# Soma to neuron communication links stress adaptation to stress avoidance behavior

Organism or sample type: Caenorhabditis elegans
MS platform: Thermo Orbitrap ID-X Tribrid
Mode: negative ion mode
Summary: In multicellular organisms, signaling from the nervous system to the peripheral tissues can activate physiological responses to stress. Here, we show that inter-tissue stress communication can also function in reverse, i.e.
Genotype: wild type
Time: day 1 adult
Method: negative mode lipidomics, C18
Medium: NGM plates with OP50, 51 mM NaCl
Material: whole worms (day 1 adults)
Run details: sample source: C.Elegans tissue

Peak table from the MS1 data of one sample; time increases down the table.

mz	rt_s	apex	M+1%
1486.0844	872	2.3e5	87
471.2596	872	9.3e4	-
794.5309	872	7.0e4	-
448.2267	872	5.4e4	-
577.3227	872	5.0e4	-
404.2002	872	4.6e4	-
762.5433	873	2.8e5	43
812.5792	873	1.2e5	55
649.5046	873	6.3e4	-
309.2798	873	5.3e4	-
478.2372	873	5.1e4	-
507.2443	873	4.8e4	-
543.2807	873	4.5e4	-
261.1705	873	4.4e4	-
1474.0848	875	2.1e5	115
848.6452	875	1.5e5	-
619.4941	875	8.4e4	-
615.5204	875	6.7e4	-
323.1499	875	5.7e4	-
491.2130	875	4.7e4	-
685.5982	876	4.0e5	46
1462.0851	876	2.6e5	96
842.6271	876	1.1e5	67
623.4889	876	1.1e5	-
868.5677	876	1.0e5	-
760.5496	876	6.3e4	-
467.3738	876	6.1e4	-
402.2211	876	6.1e4	-
395.1918	876	5.8e4	-
471.3325	876	5.1e4	-
399.3112	876	5.0e4	-
621.4729	876	4.8e4	-
820.6064	878	3.9e5	60
437.2388	878	5.3e4	-
575.3434	878	5.0e4	-
459.1870	878	4.6e4	-
830.6271	879	1.3e5	-
772.5853	879	1.3e5	45
816.5753	879	1.0e5	-
413.1814	879	8.7e4	-
